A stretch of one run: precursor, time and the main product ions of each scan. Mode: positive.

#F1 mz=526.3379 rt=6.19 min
526.338:100 105.043:6 524.657:3 523.329:2 523.830:2 106.046:1 133.060:1 330.189:1 89.031:1 85.072:1 177.093:1 199.075:1

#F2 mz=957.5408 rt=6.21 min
957.541:100

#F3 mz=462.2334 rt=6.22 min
462.233:100 460.395:23 278.197:22 189.035:6 105.045:4 279.200:3 260.185:3 426.244:2 166.066:2 280.087:2 415.169:2 434.508:2 460.174:2 459.384:1 133.061:1 182.000:1 271.268:1

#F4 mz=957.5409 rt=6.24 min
957.542:100 339.181:4 168.080:3 597.265:2 575.258:2 553.271:2 955.667:2 188.117:2 953.571:1 275.146:1 954.591:1 120.054:1 417.259:1 145.077:1 539.203:1 313.268:1 753.983:1 955.613:1 712.641:1 177.091:1 435.150:1 591.237:1

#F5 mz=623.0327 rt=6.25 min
623.032:100 540.004:79 477.986:31 558.016:26 475.989:18 393.963:18 455.984:15 415.965:11 413.969:11 541.009:10 331.946:8 351.951:7 289.931:5 621.402:5 457.979:5 353.945:4

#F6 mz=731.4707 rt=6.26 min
731.469:100 133.061:2 728.468:1 729.499:1 728.956:1 85.072:1 177.094:1 117.066:1 728.529:1 257.234:1

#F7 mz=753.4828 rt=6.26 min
753.483:100 133.062:2 751.509:2 177.092:2 750.992:1 429.841:1 257.235:1 431.844:1 750.471:1 687.939:1 199.188:1 687.435:1 688.945:1 141.138:1 433.842:1 402.293:1 89.030:1 166.065:1 688.441:1

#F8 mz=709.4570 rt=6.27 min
709.455:100 707.496:2 133.063:2 89.030:1 85.072:1 706.952:1 706.448:1 199.187:1 177.093:1 99.089:1

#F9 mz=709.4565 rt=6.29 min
709.456:100 133.062:2 707.492:1 89.030:1 706.450:1 177.093:1 257.234:1 85.070:1

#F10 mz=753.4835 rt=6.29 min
753.482:100 751.512:2 133.061:2 687.438:1 750.976:1 750.472:1 199.187:1 85.073:1 431.838:1 141.139:1 257.235:1

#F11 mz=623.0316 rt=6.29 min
623.032:100 540.003:76 477.985:28 558.016:23 455.982:15 475.990:15 393.963:15 415.967:10 413.970:10 541.007:9 331.943:8 351.950:7 457.978:6 289.930:5

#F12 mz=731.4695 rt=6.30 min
731.470:100 133.062:2 85.071:1 89.030:1 729.505:1 728.454:1

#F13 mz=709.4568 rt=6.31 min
709.456:100 706.531:2 133.062:2 707.499:2 89.030:1 706.457:1 199.188:1 706.968:1 141.141:1 85.071:1 71.054:1 257.233:1

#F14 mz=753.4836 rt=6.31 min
753.483:100 751.514:2 687.442:1 133.061:1 750.482:1 85.071:1 687.953:1 144.055:1 750.988:1 199.187:1 177.092:1

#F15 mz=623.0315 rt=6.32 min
623.032:100 540.004:80 477.985:30 558.015:23 475.989:16 393.963:15 455.982:15 415.965:12 413.971:11 541.006:10 331.943:7 351.951:6 289.933:5 353.947:4 457.979:4 290.915:4 329.947:4

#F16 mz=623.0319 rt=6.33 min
623.032:100 540.004:77 477.986:30 558.015:26 475.990:21 393.964:19 455.982:19 415.966:13 413.971:12 541.006:10 331.943:9 351.950:8 289.931:5 353.946:5 457.980:5 290.915:4 329.948:4 333.940:4 311.937:4 559.016:4

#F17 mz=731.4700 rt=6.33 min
731.469:100 85.071:2 729.489:1 728.963:1 140.081:1 141.140:1 177.089:1 199.190:1 728.526:1 728.474:1 729.443:1 144.053:1

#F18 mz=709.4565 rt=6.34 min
709.455:100 706.527:10 707.524:5 707.494:5 133.061:3 706.440:2 705.773:2 177.094:2 690.756:2 89.031:1 85.074:1 199.188:1 325.055:1 436.260:1 706.945:1 691.082:1 117.063:1 691.433:1 707.169:1 93.039:1 139.126:1 434.863:1

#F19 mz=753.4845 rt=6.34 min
753.483:100 751.525:8 177.091:3 750.465:2 751.452:2 140.085:2 687.942:2 85.070:1 718.454:1 117.063:1 750.984:1 168.078:1 750.521:1 150.067:1 330.896:1 397.272:1 173.110:1 215.101:1 431.848:1 614.839:1 133.060:1 166.066:1

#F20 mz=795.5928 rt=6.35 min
795.591:100 793.576:59 402.295:23 461.371:10 400.276:9 403.297:8 777.578:7 792.613:6 116.044:5 779.600:5 792.556:4 462.374:4 416.276:3 401.287:3 445.835:2 161.113:2 404.304:2 778.596:2 380.310:2 93.041:2 780.608:2 119.062:1

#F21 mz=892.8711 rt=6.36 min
892.869:100 155.049:31 401.104:12 469.132:12 539.210:11 487.143:10 889.863:10 367.127:9 890.363:7 555.175:7 453.167:7 625.247:7 798.331:7 890.468:7 711.284:6 479.379:6 573.182:6 281.086:5 368.131:5 729.293:5 173.060:5 889.350:5

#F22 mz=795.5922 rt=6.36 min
793.576:100 795.592:91 402.294:23 403.298:13 400.279:12 461.371:9 116.046:7 779.599:6 777.586:6 780.596:6 792.567:5 792.627:5 459.358:4 462.375:3 778.584:3 285.208:3 791.627:2 416.279:2 775.566:2 443.837:2

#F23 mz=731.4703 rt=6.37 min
731.468:100 729.537:5 728.523:4 392.867:4 728.450:3 360.761:3 661.739:3 401.336:3 294.921:2 168.079:2 460.855:2 451.305:2 705.765:2 312.184:2 109.080:2

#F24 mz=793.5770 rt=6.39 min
793.576:100 400.279:20 402.293:19 791.557:18 791.608:12 116.044:10 790.600:8 461.369:7 459.353:5 403.301:5 779.602:4 401.287:4 462.367:3 643.472:3 356.291:3 133.074:3 778.575:3 790.524:2 777.578:2 380.305:2 117.044:2 773.602:2

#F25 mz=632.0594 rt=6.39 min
632.058:100 630.387:6 630.052:5 630.495:3 133.063:3 177.092:2 144.053:2 630.244:2 585.308:2 89.030:2 87.015:1 512.351:1 569.307:1 166.069:1 588.361:1 628.452:1 121.076:1 518.756:1 594.376:1 617.717:1

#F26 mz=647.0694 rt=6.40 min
647.067:100 644.014:7 645.057:6 644.726:4 520.503:3 602.708:3 645.389:3 644.421:2 141.137:2 608.360:2 117.063:2 89.033:2 304.906:2 603.029:2 644.843:2 502.496:2 177.091:1 199.075:1 385.709:1 645.517:1 598.715:1 172.090:1

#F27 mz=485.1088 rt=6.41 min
485.109:100 227.023:1 223.048:1 251.029:1 300.047:1 283.033:1

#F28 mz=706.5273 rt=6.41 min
706.528:100 522.376:3 420.291:1 504.364:1 402.282:1 704.501:1 703.496:1 523.060:1 523.387:1 505.365:1 403.278:1

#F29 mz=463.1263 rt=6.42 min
299.050:100 225.027:90 223.047:62 281.038:37 300.051:29 207.015:23 226.027:19 284.997:15 301.048:14 224.048:14 282.039:12 355.060:11 283.024:8 149.022:8 227.023:8 266.987:7 167.035:7 297.071:5 208.015:5 285.998:4 356.062:3 73.015:3

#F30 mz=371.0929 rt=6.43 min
284.998:100 266.984:57 299.051:46 268.966:34 285.996:21 281.038:19 73.015:18 303.009:17 286.998:15 167.034:12 283.015:12 300.053:12 149.023:12 355.060:10 265.009:10 269.964:9 267.981:8 225.029:8 169.015:6 270.962:5 301.049:5 251.952:4

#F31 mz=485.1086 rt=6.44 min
485.108:100 301.046:2 251.026:2 225.029:1 227.024:1 252.018:1 283.037:1 299.051:1 226.024:1 357.056:1 261.025:1 223.045:1 284.037:1

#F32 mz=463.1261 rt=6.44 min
299.050:100 225.027:91 223.047:55 281.038:34 300.050:27 207.014:22 226.028:19 301.048:16 284.998:15 224.048:13 282.039:10 227.023:10 355.061:9 167.034:9 283.020:8 149.022:6 266.985:5 297.070:4 356.060:4 285.998:4 208.015:4 73.015:4

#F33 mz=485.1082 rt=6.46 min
485.108:100 482.362:3 301.062:2

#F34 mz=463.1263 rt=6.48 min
299.050:100 225.026:86 223.048:74 281.040:39 300.049:34 207.015:31 284.996:20 226.026:19 301.049:18 283.027:12 355.061:11 227.015:11 460.392:10 282.039:10 149.023:9 297.069:9 461.386:9 356.059:7 224.047:7 167.035:6 286.005:5 208.014:5

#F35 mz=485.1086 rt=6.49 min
485.108:100 90.946:3

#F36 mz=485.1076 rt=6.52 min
485.108:100 80.918:4 219.162:4 457.086:4

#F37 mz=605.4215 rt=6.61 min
605.424:100 262.911:15 200.934:11 603.401:7 603.463:6 499.175:4 89.031:4 194.916:4 158.943:4 311.109:4

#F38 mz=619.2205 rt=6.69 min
540.005:100 477.984:38 558.016:34 475.988:21 393.963:19 455.983:17 415.964:15 413.970:13 331.944:10 541.004:9 351.951:9 289.930:8 457.980:5 269.925:5 290.916:4 373.957:4 395.960:4 333.940:3 602.023:3 353.950:3 287.935:3 478.979:3

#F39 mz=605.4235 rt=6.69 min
605.423:100 262.910:17 470.399:11 603.433:10 253.138:8 200.932:7 233.158:7 471.402:7 603.231:5 147.096:5 158.947:5 263.912:5 268.867:5

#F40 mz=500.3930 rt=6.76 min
500.393:100 90.948:6 158.938:6 262.907:5

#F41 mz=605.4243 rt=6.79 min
605.424:100 262.906:21 200.933:11 603.408:10 158.943:7 140.044:7 338.138:6 128.930:5 90.951:5

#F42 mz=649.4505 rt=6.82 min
649.449:100 647.437:11 226.933:5 646.405:5

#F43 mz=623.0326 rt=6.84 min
623.032:100 540.004:82 477.985:33 558.015:28 475.990:18 393.963:17 455.982:15 413.971:12 415.967:11 541.008:10 331.944:8 351.952:7 289.930:5 457.979:5 329.949:4 353.948:4 291.925:4

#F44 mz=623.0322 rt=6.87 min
623.032:100 540.004:87 477.985:33 558.015:28 475.990:19 455.983:18 393.963:18 415.967:13 413.971:12 331.943:11 541.008:10 351.952:7 457.977:6 289.931:5 478.984:4 373.956:4 395.960:4 290.915:4 287.935:4 353.947:4 269.924:4 125.966:4

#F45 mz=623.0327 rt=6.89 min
623.032:100 540.004:74 477.985:31 558.015:23 393.964:18 475.990:17 455.983:15 413.971:11 415.966:10 541.005:9 331.943:8 289.931:5 351.952:5 457.978:5 353.947:4 269.923:4 373.955:4 125.966:3

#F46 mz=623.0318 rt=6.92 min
623.032:100 540.004:79 477.986:33 558.015:26 393.963:17 475.990:17 455.982:14 413.971:11 415.965:11 331.944:10 541.007:9 351.951:7 289.932:6 457.978:5 373.955:4

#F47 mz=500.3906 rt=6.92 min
500.393:100 158.941:12 90.946:7 423.063:5

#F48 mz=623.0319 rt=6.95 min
623.031:100 540.004:76 477.984:28 558.016:26 475.989:17 393.963:16 455.982:13 413.971:11 331.945:9 415.967:9 541.007:7 351.952:6 353.946:4 457.976:4

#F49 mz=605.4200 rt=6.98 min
548.240:100 605.424:67 546.224:51 549.244:27 262.907:24 200.933:20 547.230:12 550.254:9 492.256:9 475.248:7 485.104:7 252.876:6 490.237:6 195.923:5 461.223:5

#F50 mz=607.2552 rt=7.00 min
607.255:100 548.242:76 605.426:66 549.245:37 200.935:18 605.236:10 546.218:8 491.235:5 550.246:5 475.221:4 551.249:4 505.215:4 547.222:4 490.247:3 476.200:3 546.266:3 487.218:3

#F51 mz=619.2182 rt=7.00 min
540.004:100 477.984:34 558.014:31 475.989:22 393.963:20 455.983:18 413.971:15 415.965:13 617.240:11 331.944:10 541.005:10 543.201:9 351.950:8 457.978:7 289.931:6 472.221:6 287.936:4 353.947:4 290.915:4 391.968:4 395.960:4 291.926:4

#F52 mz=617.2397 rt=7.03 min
617.240:100 543.201:74 540.003:40 498.201:30 544.205:30 499.208:22 558.223:19 477.984:16 558.017:12 475.988:10 413.971:9 559.227:8 393.963:8 455.982:8 500.212:7 529.184:7 415.965:6 545.210:6 525.191:6 526.194:5 497.197:5 331.945:4

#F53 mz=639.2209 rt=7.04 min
532.185:100 639.223:71 533.190:39 534.188:11 550.247:10 552.276:9 549.239:9 608.199:7 505.198:7 551.267:7 563.198:6 636.254:6 637.270:5 564.207:5 262.238:4 128.928:4 504.171:3 325.117:3 553.288:3

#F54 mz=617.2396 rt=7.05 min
617.239:100 543.201:94 540.003:46 498.202:33 544.204:32 499.207:28 477.986:16 558.225:14 558.016:13 475.990:12 545.210:11 529.187:11 500.212:10 393.963:9 525.189:8 413.971:8 415.965:7 455.984:7 559.227:7 331.943:5 526.192:5 497.194:5

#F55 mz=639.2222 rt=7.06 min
549.242:100 636.252:63 500.215:32 501.220:31 532.184:24 639.223:23 550.246:18 637.259:18 533.189:17 548.244:15 505.249:12 504.244:9 534.195:7 80.918:7 608.256:6 490.234:4 502.223:4 503.246:4 499.208:4 551.251:4 488.241:4 506.257:4

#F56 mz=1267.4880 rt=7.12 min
633.235:100 634.235:35 635.250:32 636.253:12 546.225:7 547.226:3 548.242:3 637.257:3

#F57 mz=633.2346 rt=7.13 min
546.224:100 633.235:57 548.238:47 498.201:44 547.227:39 497.196:39 499.206:23 502.231:20 501.226:17 500.214:17 549.244:13 503.238:12 487.209:8 504.247:6 561.245:5 489.221:4 488.214:4 528.211:4 470.208:3 514.196:3 505.251:3 486.199:3

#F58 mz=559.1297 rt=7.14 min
559.129:100 357.059:1 284.997:1 356.058:1 225.042:1

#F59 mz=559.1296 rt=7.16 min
559.129:100 357.058:2 225.042:1 223.048:1 286.994:1 301.047:1 356.061:1 358.058:1 355.061:1 299.050:1 285.998:1 284.995:1

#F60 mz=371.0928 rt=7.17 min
284.997:100 266.985:51 299.050:40 268.966:30 285.997:21 73.015:20 281.038:13 355.060:13 283.018:12 286.995:12 267.986:12 149.022:8 303.008:8 167.034:8 300.050:8 91.028:6 269.967:6 250.952:5 225.025:4 265.006:4 270.963:4 151.002:4

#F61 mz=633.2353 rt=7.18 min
498.202:100 499.205:43 633.235:25 546.225:23 530.227:17 605.241:13 548.237:11 497.193:11 500.210:10 547.228:8 606.243:6 531.229:5 501.222:5 549.240:4 565.239:4 503.240:4 529.220:4 502.229:3 562.133:3 563.131:2 483.185:2

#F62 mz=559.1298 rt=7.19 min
559.129:100 357.059:2 223.048:2 301.047:1 225.041:1 299.050:1 225.031:1 227.025:1 286.996:1 356.061:1 355.063:1 300.051:1 284.996:1 224.047:1 358.060:1 73.015:1 285.996:1

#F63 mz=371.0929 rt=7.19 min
284.997:100 266.984:45 299.049:36 73.015:23 268.966:23 285.997:20 286.995:15 281.038:13 283.017:12 267.985:10 303.009:10 167.035:9 149.022:9 91.028:8 355.060:8 300.050:8 269.965:7 250.954:5 301.046:5 265.006:4 169.014:4 282.038:4

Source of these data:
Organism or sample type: Cyanobacteria
Instrument: maXis
Preparation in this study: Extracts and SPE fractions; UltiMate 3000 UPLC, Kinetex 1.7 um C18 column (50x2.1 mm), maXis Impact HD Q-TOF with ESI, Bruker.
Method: C18 reversed phase, ESI, maXis Q-TOF
Project: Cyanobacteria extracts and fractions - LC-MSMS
